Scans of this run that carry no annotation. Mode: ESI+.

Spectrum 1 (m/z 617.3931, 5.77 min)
strong (>30%): 575.0201 547.0331
medium (5-30%): 576.0189 548.0461 600.0386
weak (<5%): 598.0623 598.9748 556.0933 597.0865 557.0474 571.0334 573.0151

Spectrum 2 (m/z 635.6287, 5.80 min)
strong (>30%): 532.9506 616.9791 575.0089 547.0161 616.0390 576.0650 615.0460 601.9872
medium (5-30%): 599.0738 317.9666 593.0149 534.0019 559.8535 300.8630 618.0012 562.1331 572.9397 616.2497 604.0364 603.1472 605.0374 356.8683

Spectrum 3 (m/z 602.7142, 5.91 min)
strong (>30%): 398.1856 542.2989
medium (5-30%): 399.2001 543.2778 380.2012 381.1483 533.0396 558.9672
weak (<5%): 366.2222 544.3040 367.1610 440.1764 400.1169 253.0955 530.9418

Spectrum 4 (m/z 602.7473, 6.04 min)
strong (>30%): 532.9894 560.9792
medium (5-30%): 585.0041 583.0241 584.0322 398.2040
weak (<5%): 542.2937 559.0415 561.6823 543.0154 533.9189 558.0529

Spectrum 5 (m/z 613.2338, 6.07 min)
strong (>30%): 595.0465 596.0297
medium (5-30%): 593.1082 525.2581 538.9463 594.0782 308.8510 569.0110
weak (<5%): 540.0081 581.0853 551.9554 579.0652 572.0900 552.9562 567.1083 353.1068 570.1074

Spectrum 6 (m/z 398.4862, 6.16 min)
strong (>30%): 327.1948 383.1126 155.0101 382.1482 156.9852 159.0106 253.0145 274.1734 126.0965 117.0531 368.1900 259.9903 239.1466 352.1156 144.0503
medium (5-30%): 254.0299 379.9742 132.9282 354.1156 224.1149 213.1780 134.9592

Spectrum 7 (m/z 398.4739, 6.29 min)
strong (>30%): 327.1620 157.0199 383.1380 253.1406 121.1273 159.1178 380.0899
medium (5-30%): 385.0902 381.9921 133.0513 326.0627 211.0410 171.0868 126.0064 165.0529 382.2644 182.9989 131.0390 141.9824 143.0991 117.0518 327.9233

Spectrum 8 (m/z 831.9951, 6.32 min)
strong (>30%): 398.1717
medium (5-30%): 399.2080 813.1562 814.1898 812.1604 528.0886 812.4049 532.0729 528.8790 673.0519 532.9912
weak (<5%): 568.9870 799.2479 352.9304 794.1385 530.0255 787.1898 771.2064 659.1393 487.9966 815.1720 497.0612

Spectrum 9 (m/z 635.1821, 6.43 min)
strong (>30%): 302.9598 615.0402 516.9733 575.0229 304.9936 557.0116
medium (5-30%): 617.0054 616.0005 533.0309 574.0175 573.0212 603.0715 533.9362 571.0303 528.9393 300.9041 297.9521 601.1271 246.9860 303.9773 515.0193 547.0039

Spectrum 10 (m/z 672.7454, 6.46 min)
strong (>30%): 558.2887 559.3046 398.1776
medium (5-30%): 560.3157 654.9797 652.9610 654.1277 399.2058 628.4231 380.1262 528.2133 529.3116 561.2856 655.8861 440.1787 641.0237
weak (<5%): 639.0585 591.0152 652.1918 468.2183 609.1385 366.1674

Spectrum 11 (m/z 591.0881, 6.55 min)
strong (>30%): 573.0319 531.0471 547.0286
medium (5-30%): 532.0433 529.0194 574.0184 548.0332 530.0460 571.0208 548.9766 512.9908
weak (<5%): 572.0731 546.0848 550.0334 555.0039 563.0264 514.0336 393.0717 545.0012

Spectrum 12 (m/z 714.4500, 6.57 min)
strong (>30%): 696.1829 695.0037 697.1158
medium (5-30%): 694.1017 680.0699 695.3021 579.8500 679.0826 655.1661 684.2706 682.1246 683.1542 598.1748 515.0343 653.2163 609.0883 652.0399 633.0237 578.1207 360.0533 576.9955 654.1706

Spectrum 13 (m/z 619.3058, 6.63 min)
strong (>30%): 573.0422 573.9985
medium (5-30%): 545.0446
weak (<5%): 531.1355 600.0702 503.0451 546.0425 531.9989 504.1110 502.0241

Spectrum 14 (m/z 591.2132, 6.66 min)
strong (>30%): 547.0324 528.9830 573.0404 547.9916
medium (5-30%): 571.0271 529.9622 548.9946 530.9922 532.0492 573.9874 572.0297 561.0226
weak (<5%): 519.0405 562.0688 500.8827 550.0189 558.9218 572.2006 563.0801 545.0504 490.9272 304.9057

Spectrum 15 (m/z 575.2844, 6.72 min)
strong (>30%): 516.9929 514.9997 557.0490 517.9783 492.9712
medium (5-30%): 560.0126 533.0353 516.1100 531.9966 478.9649 493.9852 558.0560 286.9879 561.0227 542.9789 534.0275 531.0197 500.0134 314.9277 512.9598
weak (<5%): 338.9094 547.0304

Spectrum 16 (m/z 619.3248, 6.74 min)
strong (>30%): 573.0693
medium (5-30%): 599.0865 574.0237 600.0652 545.0250 601.0765 574.9885
weak (<5%): 602.0704 558.9990 299.9156 587.0615 502.9676 532.0720 545.9784 530.9542 300.8875 543.0128 547.0615 576.9733

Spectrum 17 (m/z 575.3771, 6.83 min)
strong (>30%): 557.0159 516.9668 515.0160 533.0005 544.9583 492.9882 532.0093 517.9664
medium (5-30%): 558.0305 526.9552 516.0218 560.0193 513.0067 546.0193 539.0107 531.0198 478.9621 555.1093 529.0126 493.9907 530.0161 543.0415

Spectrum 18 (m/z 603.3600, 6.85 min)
strong (>30%): 585.0169 532.9961 560.9689
medium (5-30%): 534.0133 559.0653 586.0352 583.0434 584.0569 562.0049 540.9868 560.0162 542.9641
weak (<5%): 543.9576 556.9838 542.0417 561.6994 568.0833 571.0058 572.0768 567.0063 532.0499 558.0573

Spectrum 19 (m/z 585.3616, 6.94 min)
strong (>30%): 556.9630 567.0677 568.1038 404.8554 540.9917 569.0194 564.9606 566.0735 538.9949 248.0062 541.9107 529.0715 542.9692
medium (5-30%): 494.0877 453.9979 565.2101 539.8716 501.9786 527.0974 543.8844 550.9626 555.0225

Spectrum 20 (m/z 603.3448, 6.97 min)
strong (>30%): 559.0247 585.0272 560.0499 560.9902 533.0330
medium (5-30%): 583.0504 586.0610 530.9997 543.0141 584.0143 542.0415 557.0414 534.0183 573.0443 562.1116 532.0826 558.0508 540.9730 572.0288 544.0187 571.0449
weak (<5%): 524.9475

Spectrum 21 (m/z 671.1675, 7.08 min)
strong (>30%): 611.0184 651.1421 652.0020
medium (5-30%): 654.0574 638.9867 592.9653 583.0452 637.0627 608.9980 567.0393 628.0082 638.1844 653.1811 626.1308 627.0753 640.0522 315.1131 644.0593 619.0704 629.1691 333.9905 593.9998

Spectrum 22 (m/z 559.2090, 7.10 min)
strong (>30%): 540.9877 541.9896
medium (5-30%): 498.9671 513.0061 515.0393 499.9628 398.2196 522.9852 514.0055 525.9211
weak (<5%): 543.0004 531.0112 495.0345 539.0322 517.0145 480.9377 497.9758 378.8622 484.9524 523.9603 470.9223 539.9976

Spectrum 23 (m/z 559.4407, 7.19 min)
strong (>30%): 541.0472 541.9833
medium (5-30%): 498.9949 542.9946 513.0067 499.9778 514.0121 515.0068
weak (<5%): 530.9547 480.9375 523.0348 526.0197 525.0106 523.9944 300.8691 484.9951 398.2015 470.9517 500.9387 465.9509 531.9485

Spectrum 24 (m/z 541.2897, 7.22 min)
strong (>30%): 497.9305 522.9509 512.9481 507.9566 510.9282 494.9722 482.9001 523.9558 508.8979 513.9825 498.9244 525.9648
medium (5-30%): 511.9181 493.9024 480.9638 495.9321 526.9929 521.1400 524.8918 499.9821 515.0504 483.8835

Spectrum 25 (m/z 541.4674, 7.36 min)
strong (>30%): 498.9586 497.9616 508.0702 513.0402 520.9518 496.9122 511.1090 524.1418 523.0164 524.9607 521.9626 481.9534 523.9017 362.9998 510.9052 479.1007
medium (5-30%): 482.9178 494.9272 526.0389 509.0089 429.1670 512.0568

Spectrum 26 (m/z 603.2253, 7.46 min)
strong (>30%): 543.0188 585.0513 557.0742
medium (5-30%): 544.0173 561.0331 503.0247 558.0637 583.0054 586.0222 460.9564 559.0380 567.0109 504.0319
weak (<5%): 584.0522 513.0151 541.0090 296.9363 539.0966 514.9944 575.0462 462.0009 568.0042

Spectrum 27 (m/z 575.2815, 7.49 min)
strong (>30%): 514.9379 556.9925
medium (5-30%): 515.9437 557.9935 300.9261 530.9901 516.9612 514.0376 554.9864
weak (<5%): 512.9778 497.0080 544.9988 486.8828 532.0343 532.9989 529.0162 556.0917 256.8837 527.0417 502.9692 546.0090 542.0524

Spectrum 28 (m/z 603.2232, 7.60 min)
strong (>30%): 540.9786 558.9971 583.0215 542.9894 541.9689 584.0079
medium (5-30%): 585.0131 586.0162 561.0542 556.9838 544.0175 560.0199 558.0210 528.9980 566.9746 525.0002
weak (<5%): 551.0193 538.9341 513.0233 502.9409 570.9932 527.9950

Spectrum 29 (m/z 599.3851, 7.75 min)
strong (>30%): 557.0101 528.9774
medium (5-30%): 556.0150 557.9715 529.9702 581.0424 509.2278 528.0178
weak (<5%): 555.0876 554.0502 538.9407 553.0706

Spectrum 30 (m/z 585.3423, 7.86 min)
strong (>30%): 567.0245 564.9871 568.0273
medium (5-30%): 541.0200 556.9955 565.9786 541.9891 558.0502 281.0390 549.0079 542.9599 547.9467 555.0007 524.9758
weak (<5%): 543.8939 553.1093 522.9772 569.0481 406.8009 525.9003 520.1163 549.9889

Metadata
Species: Fungi
Instrument: amaZon X
Preparation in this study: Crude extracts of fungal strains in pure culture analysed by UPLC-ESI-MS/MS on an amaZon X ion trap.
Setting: root endosphere isolate
Method: UPLC-ESI-MS/MS, amaZon X
Material: crude extract of pure fungal culture
Study: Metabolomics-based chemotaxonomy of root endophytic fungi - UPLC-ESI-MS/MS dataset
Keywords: Endophytes, Fungi
